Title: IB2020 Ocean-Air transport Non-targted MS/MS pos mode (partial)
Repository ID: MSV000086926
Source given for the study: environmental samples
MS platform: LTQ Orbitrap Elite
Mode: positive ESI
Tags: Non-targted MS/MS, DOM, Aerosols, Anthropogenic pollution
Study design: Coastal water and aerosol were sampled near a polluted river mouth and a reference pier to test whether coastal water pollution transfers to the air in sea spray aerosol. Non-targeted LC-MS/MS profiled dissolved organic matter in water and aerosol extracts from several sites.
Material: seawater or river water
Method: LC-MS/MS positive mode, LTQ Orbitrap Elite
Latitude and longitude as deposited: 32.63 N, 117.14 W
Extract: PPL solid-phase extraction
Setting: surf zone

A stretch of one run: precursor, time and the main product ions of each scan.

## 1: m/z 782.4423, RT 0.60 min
Top (above 50% of base peak) | 254.8228,256.8199
High (20-50%) | 80.9473,196.8644,198.8614,258.8168,314.7781,316.7749,372.7366,374.7330
Mid (5-20%) | 82.9444,312.7812,430.6951,432.6919

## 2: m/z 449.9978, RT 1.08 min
Top (above 50% of base peak) | 221.0496,265.0391
High (20-50%) | 59.0599,449.9972
Mid (5-20%) | 264.0302,432.1412
Low (below 5%) | 188.0703,193.0546,194.0266,220.0418,386.1250,404.1375,406.1503,432.0937

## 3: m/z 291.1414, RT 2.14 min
Top (above 50% of base peak) | 273.0865,273.1235
High (20-50%) | 247.1439
Mid (5-20%) | 217.0854,229.1326,245.0914,245.1317,246.1107,247.1083,249.0880,263.1080,263.1399,273.0492,274.1041

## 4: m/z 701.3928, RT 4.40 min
Top (above 50% of base peak) | 701.3899

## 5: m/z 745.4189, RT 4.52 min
Top (above 50% of base peak) | 745.4158

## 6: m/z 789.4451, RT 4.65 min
Top (above 50% of base peak) | 789.4417
Low (below 5%) | 789.5651,789.6228

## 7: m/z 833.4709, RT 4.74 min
Top (above 50% of base peak) | 833.4672

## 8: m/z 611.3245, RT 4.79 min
Top (above 50% of base peak) | 611.3221

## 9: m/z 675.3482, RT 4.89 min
Top (above 50% of base peak) | 675.3458
High (20-50%) | 176.1060
Mid (5-20%) | 601.3479
Low (below 5%) | 69.9406,72.0655,73.0726,79.0194,119.0299,162.0137,190.2079,222.2609,226.8750,234.1116,534.8488

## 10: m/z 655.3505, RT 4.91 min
Top (above 50% of base peak) | 655.3480

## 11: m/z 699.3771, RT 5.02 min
Top (above 50% of base peak) | 699.3740

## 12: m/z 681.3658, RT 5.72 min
Top (above 50% of base peak) | 681.3638

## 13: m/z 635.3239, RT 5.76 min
Top (above 50% of base peak) | 481.2599,635.3221
High (20-50%) | 482.2632
Low (below 5%) | 483.2654

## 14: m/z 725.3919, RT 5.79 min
Top (above 50% of base peak) | 725.3897
Low (below 5%) | 725.4985,725.5491

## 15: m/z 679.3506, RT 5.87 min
Top (above 50% of base peak) | 525.2855,679.3478
High (20-50%) | 526.2887

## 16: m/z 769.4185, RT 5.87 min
Top (above 50% of base peak) | 769.4155
Low (below 5%) | 393.2086

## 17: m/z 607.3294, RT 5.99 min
Top (above 50% of base peak) | 607.3274

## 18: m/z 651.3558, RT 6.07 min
Top (above 50% of base peak) | 651.3536

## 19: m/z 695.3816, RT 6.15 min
Top (above 50% of base peak) | 695.3794

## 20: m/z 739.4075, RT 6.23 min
Top (above 50% of base peak) | 739.4052
Low (below 5%) | 739.5178,739.5685

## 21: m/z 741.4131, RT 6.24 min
Top (above 50% of base peak) | 741.4109
High (20-50%) | 740.4081

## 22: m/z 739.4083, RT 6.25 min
Top (above 50% of base peak) | 739.4056
Low (below 5%) | 739.5182,739.5683

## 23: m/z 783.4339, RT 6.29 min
Top (above 50% of base peak) | 783.4316

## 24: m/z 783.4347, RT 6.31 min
Top (above 50% of base peak) | 783.4310
Low (below 5%) | 437.2319

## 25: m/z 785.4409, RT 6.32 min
Top (above 50% of base peak) | 785.4474
Mid (5-20%) | 89.0595,105.0814,133.0855,182.8430,277.9313,349.1826,393.2083,419.1890,437.2336,455.7848,481.2602,516.2573,608.7335

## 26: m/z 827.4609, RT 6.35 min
Top (above 50% of base peak) | 827.4569
Low (below 5%) | 827.6514

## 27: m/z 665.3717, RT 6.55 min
Top (above 50% of base peak) | 665.3700

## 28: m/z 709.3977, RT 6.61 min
Top (above 50% of base peak) | 709.3948

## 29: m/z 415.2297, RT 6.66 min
Top (above 50% of base peak) | 415.2287
Low (below 5%) | 89.0592,133.0854,177.1114

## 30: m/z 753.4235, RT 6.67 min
Top (above 50% of base peak) | 753.4212
Low (below 5%) | 753.5416,753.5900

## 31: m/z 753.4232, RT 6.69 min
Top (above 50% of base peak) | 753.4204
Low (below 5%) | 753.5396,753.5895

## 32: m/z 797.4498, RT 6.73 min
Top (above 50% of base peak) | 797.4461
Low (below 5%) | 797.5734,797.6285

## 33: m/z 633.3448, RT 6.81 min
Top (above 50% of base peak) | 633.3428

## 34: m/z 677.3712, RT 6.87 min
Top (above 50% of base peak) | 677.3689

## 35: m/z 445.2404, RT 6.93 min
Top (above 50% of base peak) | 445.2339
Mid (5-20%) | 427.1656
Low (below 5%) | 109.0643,133.1005,173.0956,177.0903,179.1053,189.1262,217.1220,283.1675,381.2014,381.2407,399.2137,427.2090

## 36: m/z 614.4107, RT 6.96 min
Top (above 50% of base peak) | 243.1585
High (20-50%) | 287.1855
Mid (5-20%) | 66.0631,120.8727,129.0809,133.0856,150.1974,241.7715,282.3073,331.2112,416.2968,416.4639,449.9205,581.7858

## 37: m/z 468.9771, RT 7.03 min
Top (above 50% of base peak) | 468.9762
Mid (5-20%) | 169.0126,174.0670
Low (below 5%) | 171.1374,175.0746,186.0154,300.9713,324.0627,326.9503,327.0486,342.0725

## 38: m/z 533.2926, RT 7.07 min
Top (above 50% of base peak) | 533.2905
Low (below 5%) | 222.1481

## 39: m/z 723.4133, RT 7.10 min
Top (above 50% of base peak) | 723.4110
Low (below 5%) | 723.5195,723.5708

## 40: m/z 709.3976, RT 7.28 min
Top (above 50% of base peak) | 709.3945

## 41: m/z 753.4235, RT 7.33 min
Top (above 50% of base peak) | 753.4206
Low (below 5%) | 753.5403,753.5894

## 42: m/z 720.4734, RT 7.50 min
Top (above 50% of base peak) | 199.1319
Mid (5-20%) | 70.0801,213.1486,256.8636,537.1511,566.1585

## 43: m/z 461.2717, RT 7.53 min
Top (above 50% of base peak) | 461.2694
High (20-50%) | 460.2549

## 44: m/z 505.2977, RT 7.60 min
Top (above 50% of base peak) | 505.2943
Mid (5-20%) | 504.2755

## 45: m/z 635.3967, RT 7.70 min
Top (above 50% of base peak) | 635.3946

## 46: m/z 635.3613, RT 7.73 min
Top (above 50% of base peak) | 635.3575

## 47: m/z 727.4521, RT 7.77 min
Top (above 50% of base peak) | 727.4508
Mid (5-20%) | 709.4394
Low (below 5%) | 60.8945,88.0247,120.9337,184.0725,184.7743,278.7444,303.2125,310.0950,338.7970,496.7025,691.4202,710.4318

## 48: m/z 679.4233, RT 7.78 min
Top (above 50% of base peak) | 679.3838

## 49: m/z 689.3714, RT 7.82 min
Top (above 50% of base peak) | 689.3682

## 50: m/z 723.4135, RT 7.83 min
Top (above 50% of base peak) | 184.0730,507.2738

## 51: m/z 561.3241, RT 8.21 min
Top (above 50% of base peak) | 561.3215

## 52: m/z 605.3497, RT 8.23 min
Top (above 50% of base peak) | 605.3477

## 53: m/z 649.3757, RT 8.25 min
Top (above 50% of base peak) | 649.3733

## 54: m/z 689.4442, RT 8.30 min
Top (above 50% of base peak) | 689.4409

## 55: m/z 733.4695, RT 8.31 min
Top (above 50% of base peak) | 733.4670

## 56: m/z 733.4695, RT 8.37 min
Top (above 50% of base peak) | 733.4669

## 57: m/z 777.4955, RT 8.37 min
Top (above 50% of base peak) | 777.4924
Low (below 5%) | 777.6140,777.6686

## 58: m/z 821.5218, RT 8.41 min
Top (above 50% of base peak) | 821.5316
Mid (5-20%) | 184.0730
Low (below 5%) | 61.0853,162.1354,181.8186,293.8399,355.8329,379.2983,400.7280,463.7442,565.1814,609.5508,687.6937,803.7140

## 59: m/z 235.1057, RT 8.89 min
Top (above 50% of base peak) | 235.1051
High (20-50%) | 151.0383
Mid (5-20%) | 111.0530
Low (below 5%) | 152.0416

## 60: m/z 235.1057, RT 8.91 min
Top (above 50% of base peak) | 235.1053
High (20-50%) | 151.0384
Mid (5-20%) | 111.0531

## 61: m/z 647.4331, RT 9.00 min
Top (above 50% of base peak) | 647.4314
Low (below 5%) | 104.1066,184.0719,487.3207

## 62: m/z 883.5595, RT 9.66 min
Top (above 50% of base peak) | 883.5561
Low (below 5%) | 883.7042,883.7690

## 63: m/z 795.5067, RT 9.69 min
Top (above 50% of base peak) | 795.5041

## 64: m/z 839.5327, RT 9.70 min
Top (above 50% of base peak) | 839.5292
Low (below 5%) | 184.0717,416.4414

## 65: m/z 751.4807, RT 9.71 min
Top (above 50% of base peak) | 751.4781

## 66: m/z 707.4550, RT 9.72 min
Top (above 50% of base peak) | 707.4521

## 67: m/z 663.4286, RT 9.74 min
Top (above 50% of base peak) | 663.4261

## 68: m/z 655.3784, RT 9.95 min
Top (above 50% of base peak) | 455.1629,575.4097,655.3759
High (20-50%) | 576.4130
Mid (5-20%) | 323.0852,367.1109,411.1371,456.1664,487.3584,513.3731,637.3662
Low (below 5%) | 527.3528,531.3853,549.3115

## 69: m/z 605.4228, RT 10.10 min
Top (above 50% of base peak) | 605.4230
High (20-50%) | 604.3749

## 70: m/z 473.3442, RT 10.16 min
Top (above 50% of base peak) | 473.3425
Mid (5-20%) | 473.2868
Low (below 5%) | 472.3352

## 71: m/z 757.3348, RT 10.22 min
Top (above 50% of base peak) | 630.4224,631.4268

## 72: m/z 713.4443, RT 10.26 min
Top (above 50% of base peak) | 713.4414
Low (below 5%) | 419.2243,585.3965,586.3981

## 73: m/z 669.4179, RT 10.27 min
Top (above 50% of base peak) | 669.4147
Low (below 5%) | 375.1979

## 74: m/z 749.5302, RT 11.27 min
Top (above 50% of base peak) | 279.0596,323.0855,399.3067,443.3326,749.5280
High (20-50%) | 355.2808
Mid (5-20%) | 235.0333,337.2704,400.3102,435.2463,444.3362,473.3428,479.2728,501.3755

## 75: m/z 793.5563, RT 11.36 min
Top (above 50% of base peak) | 279.0593,323.0853,399.3064,443.3323,793.5533
High (20-50%) | 367.1114,487.3586
Mid (5-20%) | 324.0891,337.2702,355.2792,400.3097,444.3356,479.2720,488.3620

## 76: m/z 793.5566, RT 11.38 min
Top (above 50% of base peak) | 279.0589,323.0849,399.3058,443.3319,793.5524
High (20-50%) | 367.1107,400.3096,487.3578
Mid (5-20%) | 337.2693,355.2803,381.2958,444.3353,479.2728,523.2967

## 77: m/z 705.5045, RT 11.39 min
Top (above 50% of base peak) | 355.2797,399.3059,705.4980
High (20-50%) | 279.0589,435.2458
Mid (5-20%) | 146.9810,235.0329,323.0849,337.2704,356.2835,400.3092,443.3319,479.2719,523.2972

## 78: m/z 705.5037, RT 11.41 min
Top (above 50% of base peak) | 355.2802,399.3061,705.4987
High (20-50%) | 279.0590,435.2461
Mid (5-20%) | 146.9811,235.0331,323.0852,337.2696,356.2835,400.3096,443.3316,479.2725,523.2982

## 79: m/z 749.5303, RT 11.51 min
Top (above 50% of base peak) | 279.0591,323.0851,399.3062,443.3324,749.5270
High (20-50%) | 355.2803,400.3095
Mid (5-20%) | 235.0332,337.2697,367.1115,435.2460,444.3355,473.3423,479.2724

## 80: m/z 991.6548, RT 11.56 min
Top (above 50% of base peak) | 991.6466
High (20-50%) | 339.3240,340.3273
Mid (5-20%) | 89.0590,133.0843
Low (below 5%) | 124.9559,130.9419,309.2773,323.2582,431.0852,625.5574,716.4667,737.8302,949.5508

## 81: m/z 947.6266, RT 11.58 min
Top (above 50% of base peak) | 947.6212
Mid (5-20%) | 339.3245
Low (below 5%) | 89.0590,133.0859,227.2008,298.0981,327.0164,340.3279,489.1060,501.3016,545.3220,557.5378,645.7292,740.0782

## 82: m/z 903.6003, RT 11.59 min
Top (above 50% of base peak) | 903.5957
Low (below 5%) | 81.0236,124.1526,142.8836,183.9281,208.8146,222.9480,271.7375,283.7873,437.4894

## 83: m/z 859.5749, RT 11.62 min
Top (above 50% of base peak) | 54.0404,56.9715,92.9288,95.0482,152.0221,183.9240,197.8395,209.1805,222.1873,362.1164,371.1924,482.2650,542.3638,711.2101

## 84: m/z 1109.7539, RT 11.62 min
Top (above 50% of base peak) | 1109.7467
Low (below 5%) | 95.0869,252.0865,341.2194,525.5251,720.3537,883.1961,889.9724,943.6574,1026.6022

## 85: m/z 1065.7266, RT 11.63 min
Top (above 50% of base peak) | 1065.7200
Low (below 5%) | 1065.9188,1066.0002

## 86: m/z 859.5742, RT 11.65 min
Top (above 50% of base peak) | 859.5695
Mid (5-20%) | 583.2490
Low (below 5%) | 133.0852,227.2003,270.9855,321.1779,404.4330,457.2777,501.3008,584.2521,603.2183,604.2139,631.3207,633.3809

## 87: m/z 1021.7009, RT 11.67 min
Top (above 50% of base peak) | 1021.6954
Low (below 5%) | 1021.8805,1021.9608

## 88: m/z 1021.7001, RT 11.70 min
Top (above 50% of base peak) | 1021.6948
Low (below 5%) | 56.9723,114.9922,165.8717,222.8991,279.1122,392.0078,425.6793,427.2653,488.8404,613.4805,941.1937

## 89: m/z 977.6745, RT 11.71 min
Top (above 50% of base peak) | 977.6702
Low (below 5%) | 977.8393,977.9205

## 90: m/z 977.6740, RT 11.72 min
Top (above 50% of base peak) | 977.6699
Mid (5-20%) | 977.8371
Low (below 5%) | 977.9196

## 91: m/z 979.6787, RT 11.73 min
Top (above 50% of base peak) | 977.6701,979.6762
Mid (5-20%) | 977.8369
